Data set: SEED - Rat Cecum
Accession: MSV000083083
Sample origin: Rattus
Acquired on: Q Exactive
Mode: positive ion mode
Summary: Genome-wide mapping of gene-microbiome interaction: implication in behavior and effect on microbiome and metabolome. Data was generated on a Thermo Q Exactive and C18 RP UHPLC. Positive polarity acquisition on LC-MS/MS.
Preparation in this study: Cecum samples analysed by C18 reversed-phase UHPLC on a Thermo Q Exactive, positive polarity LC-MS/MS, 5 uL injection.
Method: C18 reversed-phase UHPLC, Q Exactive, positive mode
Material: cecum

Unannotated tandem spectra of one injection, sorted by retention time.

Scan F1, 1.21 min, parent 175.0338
109.9091 32
125.0013 34
146.0597 999
147.0633 142
151.9370 44
175.0334 44

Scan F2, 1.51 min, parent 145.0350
84.9597 188
97.0074 80
102.9702 40
104.0087 44
121.9659 97
122.0190 999

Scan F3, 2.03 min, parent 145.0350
78.9972 26
84.9596 136
97.0074 87
104.0083 42
121.9658 136
122.0189 999

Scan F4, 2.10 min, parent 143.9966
60.9868 43
78.9972 63
84.9596 999
97.0074 221
102.0126 86
102.9699 133
104.0085 20
120.0233 723
120.9807 37
121.9657 108
122.0189 777

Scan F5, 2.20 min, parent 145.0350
62.9294 23
84.9596 122
97.0073 63
104.0086 33
121.9658 152
122.0189 999

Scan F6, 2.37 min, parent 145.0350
84.9595 129
97.0074 81
104.0085 32
121.9659 158
122.0189 999
145.0349 36

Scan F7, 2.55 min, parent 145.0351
62.9293 35
78.9971 30
84.9597 110
97.0074 61
102.9699 26
104.0084 35
121.9658 173
122.0190 999
123.0221 26

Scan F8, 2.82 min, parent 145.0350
62.9294 32
78.9971 24
84.9596 101
97.0075 72
103.9552 20
104.0085 35
121.9659 185
122.0190 999
145.0349 25

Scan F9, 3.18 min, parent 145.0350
62.9293 38
78.9970 25
84.9596 75
97.0074 71
103.9552 24
104.0084 31
117.0699 25
121.9659 250
122.0189 999

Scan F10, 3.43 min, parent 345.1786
51.0640 50
85.0646 215
139.9555 68
178.0848 83
190.0842 132
273.1664 479
327.1660 753
345.1814 999

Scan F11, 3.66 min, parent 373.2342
68.9634 66
72.9245 75
89.0480 71
240.2396 89
333.0621 425
356.3586 78
366.2714 98
373.2388 999

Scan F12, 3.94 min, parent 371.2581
81.0702 112
93.0699 118
95.0856 260
109.1010 92
157.1011 139
159.1172 114
169.1012 105
197.1321 117
211.1470 87
225.1624 90
335.2364 122
353.2083 121
353.2469 999
371.2631 941

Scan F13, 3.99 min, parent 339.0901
74.9370 26
81.0697 33
87.9768 69
90.9765 999
125.0613 27
209.8626 40
271.1021 471
275.8522 34
293.0841 53

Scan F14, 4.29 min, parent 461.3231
98.0497 40
193.8594 38
317.1033 35
367.8806 35
389.2528 225
461.3249 999

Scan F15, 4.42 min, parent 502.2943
54.9425 59
79.0163 68
133.0425 64
243.2004 62
424.1396 78
502.2948 999

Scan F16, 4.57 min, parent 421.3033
73.9529 20
178.0057 24
315.1669 250
390.4662 25
421.3027 999

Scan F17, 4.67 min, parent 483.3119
51.6533 32
52.8731 37
55.8299 44
58.8361 40
60.3039 38
75.0264 999
92.0528 211
115.2274 46
137.6790 46
147.5825 48
483.3062 459

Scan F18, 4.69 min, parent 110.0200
67.0545 138
72.9374 22
77.9987 93
81.0700 39
87.0040 999
96.0092 92

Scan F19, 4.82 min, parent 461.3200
75.0264 163
92.0527 33
202.0735 34
206.7760 32
349.1899 39
389.2383 42
461.3232 999

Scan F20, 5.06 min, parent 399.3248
81.0698 180
95.0852 180
107.0854 299
109.1010 422
133.1011 344
145.1011 483
147.1168 423
159.1165 406
161.1318 172
255.2097 166
273.2209 289
287.2350 179
381.3152 999
399.3274 771

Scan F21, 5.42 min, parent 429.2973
109.1010 73
214.7536 66
221.1352 65
235.0719 61
287.2003 145
429.2969 999

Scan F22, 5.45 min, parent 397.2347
81.0700 63
93.0694 48
109.1014 59
119.0853 39
149.1332 48
303.1574 48
382.9956 50
397.2340 999

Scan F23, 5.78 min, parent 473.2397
59.9330 24
80.9479 999
131.9474 26
413.2368 40
414.2449 33
431.2474 57
432.2489 109
437.2632 110
449.2560 138
450.2583 52
473.2381 37

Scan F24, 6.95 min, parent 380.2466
52.0563 55
123.0436 137
167.8412 72
319.1476 74
321.2068 511
339.2200 999
350.3846 76
357.2325 498

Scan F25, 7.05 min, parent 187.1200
63.0432 41
83.0852 37
88.0215 424
122.9640 54
143.9133 47
187.1227 999

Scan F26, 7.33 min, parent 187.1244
61.9178 25
83.0854 50
88.0216 251
88.0425 35
122.9645 65
187.1227 999

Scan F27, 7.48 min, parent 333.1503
52.0792 22
72.9371 60
79.0551 24
86.9798 27
91.0539 37
128.0619 29
147.9527 30
277.8095 27
283.1138 31
329.1190 141
331.1349 147
333.1501 999

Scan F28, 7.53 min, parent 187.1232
50.0584 28
88.0214 367
122.9645 155
145.9814 41
187.1224 999

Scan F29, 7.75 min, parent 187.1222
56.0854 26
81.9981 31
83.0854 41
88.0216 269
118.8970 31
122.9644 130
145.9797 38
187.1227 999

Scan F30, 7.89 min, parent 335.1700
72.9371 46
90.9477 44
144.9581 32
192.9950 30
237.0564 51
243.8097 28
283.1150 41
331.1349 119
333.1497 369
335.1660 999

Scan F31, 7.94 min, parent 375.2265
96.8644 50
197.7923 56
331.1371 85
334.1703 87
335.1654 999
338.3800 62
353.1763 314
375.2263 384

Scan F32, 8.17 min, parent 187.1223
62.8988 16
88.0213 136
122.9643 137
145.9800 23
177.9726 19
187.1223 999

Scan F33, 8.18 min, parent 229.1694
89.0732 39
229.1691 999

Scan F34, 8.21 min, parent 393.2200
77.0107 30
151.8460 38
159.1062 33
189.1192 34
259.2652 37
307.1345 78
309.1498 255
311.1658 196
327.1610 62
329.1760 999
330.1791 46
347.1877 374

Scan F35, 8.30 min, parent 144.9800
62.9294 211
103.9554 119
121.9659 999
144.9823 43

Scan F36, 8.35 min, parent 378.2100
178.9784 21
251.0720 32
278.3457 21
333.1516 34
335.1660 426
337.1816 999
338.1853 109
353.1773 42
355.1927 646
356.1949 88
378.2073 38

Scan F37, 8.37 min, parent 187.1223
56.9737 15
83.0852 43
88.0214 175
90.9708 18
122.9643 134
142.0686 18
145.9797 26
187.1224 999

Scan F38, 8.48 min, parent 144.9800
62.9293 204
103.9553 102
121.9659 999
144.9820 54

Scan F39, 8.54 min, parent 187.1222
83.0851 12
88.0213 109
89.8592 11
95.9995 11
122.9639 77
145.9800 24
172.0990 14
187.1223 999

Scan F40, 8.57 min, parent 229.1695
80.4827 24
229.1694 999

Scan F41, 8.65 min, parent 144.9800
62.9293 206
103.9554 113
121.9659 999
144.9820 39

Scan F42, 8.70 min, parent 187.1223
65.9159 11
88.0216 103
122.9639 80
145.9802 19
187.1222 999

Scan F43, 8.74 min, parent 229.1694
228.1756 146
228.2326 45
229.1461 49
229.1692 999

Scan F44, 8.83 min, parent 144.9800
62.9293 175
103.9554 142
121.9659 999
144.9819 47

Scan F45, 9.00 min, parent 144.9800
62.9293 207
103.9554 138
120.9646 35
121.9659 999
144.9815 37

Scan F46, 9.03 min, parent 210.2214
70.9580 43
117.9596 67
119.9569 242
128.9506 999
146.1723 48
146.9612 634
152.0060 59
191.1398 55
210.2211 873

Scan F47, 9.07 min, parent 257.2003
59.0831 37
80.9480 52
87.9769 52
141.8679 43
173.9882 158
243.7878 41
257.2009 999

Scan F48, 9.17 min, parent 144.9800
62.9293 203
103.9553 133
120.9647 21
121.9659 999
144.9818 40

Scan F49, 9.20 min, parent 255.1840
63.9501 44
88.0033 51
128.9503 46
255.1850 999

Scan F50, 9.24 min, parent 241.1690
214.8990 34
241.1696 999

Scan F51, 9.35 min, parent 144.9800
62.9293 181
103.9554 137
120.9649 22
121.9659 999
144.9823 37

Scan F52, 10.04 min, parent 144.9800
62.9293 177
103.9554 148
121.9659 999
144.9820 43

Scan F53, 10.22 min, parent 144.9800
62.9293 224
103.9553 165
120.9646 37
121.9659 999
144.9819 20

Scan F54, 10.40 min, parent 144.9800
62.9294 206
103.9554 133
121.9659 999
144.9820 41

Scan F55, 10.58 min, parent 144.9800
62.9294 193
103.9554 153
121.9659 999
144.9816 43

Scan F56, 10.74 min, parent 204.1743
116.1276 22
204.1744 999

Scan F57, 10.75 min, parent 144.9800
62.9293 168
103.9553 140
121.9659 999
144.9822 55

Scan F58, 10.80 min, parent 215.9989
83.0596 152
87.9769 999
133.8364 159
147.8453 172
173.9883 206
192.1630 153

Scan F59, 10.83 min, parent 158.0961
90.9765 337
102.0914 72
158.0961 999

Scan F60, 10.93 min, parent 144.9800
62.9293 198
103.9553 161
121.9659 999
144.9819 42
